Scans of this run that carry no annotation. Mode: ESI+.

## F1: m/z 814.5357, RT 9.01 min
Product m/z	814.5350	812.5615	812.4395	812.0576	810.5701	792.5257	792.0312	791.5316	661.4479	403.2548	365.1429	287.1863	284.7055	258.1658	233.1743	203.1322	200.1246	175.1325	145.0816	117.0950	87.0442	81.0306
I	100	26	3	23	2	2	8	6	2	2	2	2	2	3	3	3	2	4	2	2	25	6

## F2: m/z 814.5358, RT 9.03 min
Product m/z	814.5382	812.5610	812.0616	811.6397	810.5911	793.0474	792.5283	792.0400	791.5434	763.0329	591.3710	475.2848	371.2379	337.1078	287.1818	258.1634	203.1263	200.1293	145.0878	117.0911	99.0826	87.0434
I	100	32	29	3	3	3	5	7	9	4	4	3	4	2	3	5	5	3	2	4	3	24

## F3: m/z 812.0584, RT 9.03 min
Product m/z	812.0544	810.0863	809.5726	792.0421	792.0016	791.5320	769.5457	768.5311	763.5143	762.5088	621.4260	591.3641	365.1439	337.1009	273.1864	203.1270	200.1197	175.1290	117.0934	99.0803	87.0438	81.0305
I	100	37	16	18	7	31	12	9	11	7	7	9	12	11	8	15	10	11	9	14	83	12

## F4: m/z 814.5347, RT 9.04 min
Product m/z	814.5358	812.6385	812.5648	812.0598	811.6182	792.0334	791.5355	763.5121	762.5038	649.4174	337.1031	258.1644	229.1434	203.1279	200.1208	157.1238	145.0849	117.0927	101.0955	99.0816	87.0444	81.0314
I	100	3	35	33	2	3	6	2	2	2	2	2	4	4	3	2	2	4	2	2	10	2

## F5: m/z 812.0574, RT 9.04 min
Product m/z	812.0516	810.0836	809.5864	808.5187	793.0333	792.5349	792.0269	791.5312	762.5165	707.4738	689.4446	649.3969	417.2322	365.1342	341.1897	337.1044	241.1047	229.1417	200.1228	175.1313	117.0922	87.0443
I	100	23	20	7	8	18	19	25	7	6	6	7	6	7	7	11	14	9	6	6	9	82

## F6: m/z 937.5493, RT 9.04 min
Product m/z	937.5505	935.5261	934.7493	933.6087	883.4994	881.4883	880.6514	880.6002	835.4919	825.4313	808.4264	807.4080	765.5836	751.3458	707.3837	695.2921	649.2824	639.5295	547.1852	337.1016	291.2175	251.1247
I	100	31	3	3	3	7	3	3	3	3	4	10	6	6	3	5	3	3	3	5	3	3

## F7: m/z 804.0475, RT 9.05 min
Product m/z	801.5762	800.5650	800.0350	639.5464	359.2108	287.1858	261.1651	258.1700	233.1760	229.1432	204.1536	204.1288	203.1288	200.1232	187.0348	175.1351	159.1358	145.0873	117.0911	108.0866	88.0484	87.0437
I	11	6	6	8	5	7	6	12	15	23	6	6	29	33	5	18	5	10	17	14	7	100

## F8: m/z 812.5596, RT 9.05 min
Product m/z	812.5600	810.5904	810.0795	809.5722	792.6674	792.5344	792.0377	791.5358	763.0209	365.1415	319.2051	316.2037	287.6879	261.1690	229.1387	203.1267	200.1224	117.0891	101.0949	99.0798	87.0445	81.0320
I	100	14	12	27	5	13	11	23	7	6	5	7	6	8	7	7	10	8	7	7	61	8

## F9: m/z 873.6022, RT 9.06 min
Product m/z	873.6055	871.7123	871.6270	871.1234	870.6117	870.1259	853.5875	795.5425	679.4577	563.3629	561.3676	445.2793	389.2505	371.2389	337.1025	302.2104	273.1920	233.1723	175.1321	117.0891	115.0726	101.0957
I	100	2	21	18	5	2	2	2	3	2	2	2	2	4	2	2	2	6	3	5	3	2

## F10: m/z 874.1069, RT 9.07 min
Product m/z	874.1082	872.6058	872.1257	871.6313	871.1260	870.6270	870.1025	853.5872	679.4478	505.3343	447.2896	337.1028	331.2159	313.1968	244.1650	233.1767	186.1218	175.1319	117.0906	99.0795	87.0439	81.0307
I	100	11	9	27	20	2	2	1	2	2	2	1	2	2	2	3	2	3	6	2	2	2

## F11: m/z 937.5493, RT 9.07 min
Product m/z	937.5504	935.6407	935.5422	882.4994	881.5029	880.9684	852.0848	842.4963	808.4023	807.4191	780.4547	765.5865	756.4856	751.3431	705.3486	582.3824	411.2609	395.0266	337.1041	251.1290	202.0469	175.0944
I	100	3	23	4	8	4	3	3	4	8	3	2	2	5	3	2	3	4	2	3	2	2

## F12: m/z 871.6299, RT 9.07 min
Product m/z	871.6309	870.1263	869.6603	869.1424	868.6968	868.6445	863.1014	795.5506	737.5094	679.4608	621.4203	563.3740	505.3498	447.2889	429.2857	365.1306	331.2225	273.1692	233.1731	207.1233	186.1273	117.0897
I	100	17	19	14	19	11	11	16	16	17	20	28	11	12	10	13	15	13	22	13	13	35

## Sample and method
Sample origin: Homo sapiens
Mass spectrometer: maXis
Study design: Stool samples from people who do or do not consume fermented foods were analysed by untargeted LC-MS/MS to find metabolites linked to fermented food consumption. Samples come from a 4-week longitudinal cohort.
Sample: material: feces
Study: Danone fermentation study
Accession: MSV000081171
